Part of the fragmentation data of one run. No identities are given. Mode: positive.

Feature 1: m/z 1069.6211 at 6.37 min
  104.1111,174
  184.0736,427
  520.3375,583
  521.3419,369
  522.3462,97
  542.3209,598
  543.3200,181
  544.3381,999
  545.3428,413
  546.3418,144
  566.3176,69
  568.3378,639
  569.3398,229
  1065.6807,96

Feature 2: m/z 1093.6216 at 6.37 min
  104.1113,115
  184.0738,219
  520.3376,450
  521.3416,326
  522.3447,98
  544.3373,90
  545.3386,60
  568.3382,999
  569.3433,450
  570.3417,194
  590.3243,70
  1088.6752,59
  1089.6849,138
  1090.6799,64

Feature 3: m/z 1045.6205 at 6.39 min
  104.1101,72
  184.0745,149
  520.3381,999
  521.3415,472
  522.3425,162
  523.3466,44
  542.3221,30
  544.3369,403
  545.3384,138
  546.3406,25
  568.3367,68
  1040.6802,26
  1041.6804,75
  1042.6793,29

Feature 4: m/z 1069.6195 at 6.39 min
  104.1115,148
  184.0738,241
  520.3378,391
  521.3405,383
  522.3456,158
  542.3186,90
  544.3387,999
  545.3405,516
  546.3426,219
  568.3368,627
  569.3408,208
  1064.6852,57
  1065.6796,131
  1066.6780,97

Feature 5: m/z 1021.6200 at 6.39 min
  104.1108,44
  120.0840,15
  184.0743,73
  460.2628,18
  503.3273,19
  520.3375,999
  521.3439,226
  522.2753,19
  522.3478,44
  542.3121,21
  544.3347,100
  545.3377,55
  566.3038,17
  568.3326,22

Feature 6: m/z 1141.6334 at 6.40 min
  104.1127,136
  184.0742,241
  520.3376,967
  521.3403,278
  522.3425,78
  544.3412,92
  568.3384,853
  569.3427,999
  570.3444,392
  571.3469,115
  590.3234,70
  1136.6895,88
  1137.6746,164
  1138.6831,94

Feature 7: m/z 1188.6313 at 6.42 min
  104.1105,47
  184.0732,87
  385.2717,22
  520.3345,39
  521.3412,28
  544.3340,88
  545.3331,29
  566.3210,234
  567.3253,64
  568.3380,999
  569.3411,395
  570.2855,38
  570.3436,76
  590.3188,51

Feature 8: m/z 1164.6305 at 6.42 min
  104.1113,70
  184.0730,93
  361.2728,28
  520.3373,108
  521.3325,37
  542.3201,226
  543.3276,73
  544.3369,999
  545.3409,304
  546.2807,56
  546.3345,45
  568.3314,95
  569.3378,48
  590.3160,78

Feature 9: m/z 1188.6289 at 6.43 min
  104.1115,78
  184.0723,91
  385.2725,40
  520.3380,51
  542.3196,46
  544.3350,101
  550.3301,35
  566.3194,294
  567.3284,89
  568.3369,999
  569.3396,379
  570.2770,69
  570.3430,62
  590.3193,72

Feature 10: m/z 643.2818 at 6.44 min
  188.0889,187
  220.0359,152
  265.0083,242
  283.0171,995
  337.2752,132
  339.2882,916
  340.2894,265
  357.0547,211
  361.2719,518
  401.2643,144
  463.2193,661
  464.2263,166
  481.2312,148
  643.2821,999

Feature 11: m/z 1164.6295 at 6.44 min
  104.1106,96
  184.0732,141
  361.2687,85
  520.3333,84
  542.3211,441
  543.3273,106
  544.3378,999
  545.3406,359
  546.2784,132
  546.3409,79
  566.3180,80
  568.3339,87
  590.3187,164
  591.3177,75

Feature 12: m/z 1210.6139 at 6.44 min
  104.1097,145
  520.3350,250
  521.3295,106
  531.2443,66
  542.3170,95
  544.3367,194
  545.3425,78
  568.3381,331
  569.3281,78
  570.3448,68
  590.3190,999
  591.3275,236
  592.2646,103
  592.3293,118

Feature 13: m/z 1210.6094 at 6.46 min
  104.1107,106
  184.0740,154
  496.3298,88
  518.3200,196
  520.3316,253
  542.3221,317
  544.3336,138
  566.3210,130
  568.3347,317
  569.3422,125
  590.3222,999
  591.3233,300
  592.2610,84
  592.3349,126

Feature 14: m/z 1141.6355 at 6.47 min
  104.1103,63
  184.0741,378
  185.0805,71
  496.3405,208
  497.3459,158
  518.3188,466
  519.3193,158
  520.3365,999
  521.3433,376
  567.3306,67
  568.3429,195
  569.3421,158
  570.3458,116
  590.3167,85

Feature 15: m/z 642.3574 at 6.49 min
  122.0629,125
  140.0727,137
  152.0731,328
  170.0815,102
  188.0923,448
  189.0973,77
  206.1023,124
  220.0362,141
  283.0183,164
  294.0710,122
  339.2871,999
  340.2875,213
  540.3043,88
  558.3160,160

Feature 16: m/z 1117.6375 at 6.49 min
  184.0734,842
  185.0729,79
  496.3375,999
  497.3439,239
  518.3104,101
  520.3414,117
  521.3475,62
  544.3351,177
  545.3418,85
  546.3585,110
  568.3315,139
  569.3314,131
  570.3506,83
  590.3199,116

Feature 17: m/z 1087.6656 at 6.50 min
  104.1113,510
  184.0752,724
  518.3228,603
  519.3203,282
  520.3386,827
  521.3418,352
  542.3201,623
  544.3396,999
  546.3542,691
  566.3203,307
  568.3344,940
  569.3356,244
  590.3167,407
  1087.6671,612

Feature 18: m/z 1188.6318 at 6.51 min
  184.0742,501
  518.3130,160
  542.3227,194
  543.3155,113
  544.3383,611
  545.3473,163
  546.3516,999
  547.3585,268
  566.3194,325
  567.3184,83
  568.2841,98
  568.3354,957
  569.3380,353
  642.3595,129

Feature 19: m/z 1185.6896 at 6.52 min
  104.1113,339
  184.0749,462
  542.3220,407
  543.3247,164
  544.3367,904
  545.3437,249
  546.3524,999
  547.3583,225
  566.3196,370
  568.3405,760
  569.3452,217
  570.3483,115
  590.3309,128
  642.3674,166

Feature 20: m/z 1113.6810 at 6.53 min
  104.1107,448
  184.0752,579
  496.3319,210
  542.3239,211
  543.3154,183
  544.3378,352
  546.3510,538
  566.3234,296
  567.3193,210
  568.3379,999
  569.3400,454
  570.3494,280
  590.3179,311
  1113.6842,303

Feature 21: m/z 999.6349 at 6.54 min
  104.1127,212
  184.0752,999
  436.2860,72
  454.2870,144
  518.3144,73
  520.3352,64
  528.3539,73
  542.3182,169
  543.3315,72
  544.3364,742
  545.3378,325
  546.3494,765
  547.3598,254
  568.3383,168

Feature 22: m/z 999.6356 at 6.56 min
  104.1114,69
  176.9914,54
  184.0719,157
  459.2487,96
  478.3280,48
  496.3362,999
  497.3391,207
  498.3379,64
  518.3178,423
  519.3249,94
  520.3293,54
  542.3113,49
  544.3312,207
  546.3528,232

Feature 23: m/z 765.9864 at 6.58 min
  104.1115,214
  184.0774,13
  459.2454,68
  460.2563,22
  483.2585,13
  496.3320,81
  518.3199,999
  519.3231,255
  520.2842,14
  520.3314,87
  521.3476,20
  542.3167,19
  623.4648,11
  625.5167,11

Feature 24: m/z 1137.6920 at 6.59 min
  104.1141,32
  184.0704,51
  496.2290,13
  496.3369,999
  497.3417,280
  498.3158,13
  498.3433,24
  518.3174,362
  519.3157,99
  520.3276,68
  546.3525,16
  568.3333,20
  569.3303,19
  591.3187,15

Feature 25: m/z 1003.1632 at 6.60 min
  104.1128,102
  184.0705,29
  496.2329,24
  496.3364,999
  497.3448,170
  498.3506,53
  518.3168,269
  519.3315,55
  520.3176,18
  546.3517,71
  568.3394,20
  991.6722,210
  992.6799,181
  993.6782,60

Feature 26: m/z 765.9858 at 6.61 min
  104.1116,262
  184.0759,28
  402.3431,15
  459.2449,135
  496.3380,133
  497.3427,23
  518.3187,999
  519.1990,23
  519.3245,330
  520.3266,70
  544.3314,16
  599.4490,15
  625.5183,31
  626.5204,32

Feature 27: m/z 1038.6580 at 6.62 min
  104.1110,172
  496.3381,999
  497.3451,211
  518.3190,777
  519.3203,237
  542.3199,70
  544.3329,322
  546.3518,280
  547.3667,58
  568.3262,82
  991.6755,54
  1013.6592,103
  1014.6616,65
  1038.6624,152

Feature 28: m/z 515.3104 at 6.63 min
  86.1017,15
  104.1109,343
  105.1147,12
  146.9838,94
  313.2717,66
  459.2458,999
  460.2503,66

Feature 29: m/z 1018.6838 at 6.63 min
  104.1114,201
  184.0751,653
  459.2471,86
  496.3383,999
  497.3389,262
  498.3442,59
  518.3191,441
  519.3250,425
  520.3314,265
  522.3542,574
  523.3558,205
  1014.6585,94
  1015.6677,111
  1018.6891,127

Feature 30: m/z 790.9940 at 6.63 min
  104.1114,122
  184.0733,97
  459.2509,37
  460.2350,35
  496.3394,81
  509.2693,58
  518.3169,999
  519.3233,321
  544.3356,105
  545.3519,50
  546.3584,40
  566.3264,36
  568.3302,118
  569.3356,87

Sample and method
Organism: Mus musculus
MS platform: maXis 4G
Material: liver
Extract: methanol-water (7:3)
Treatment: taurocholic acid gavage
Title: Bile acids gavage experiment
Keywords: bile acids, mice
Repository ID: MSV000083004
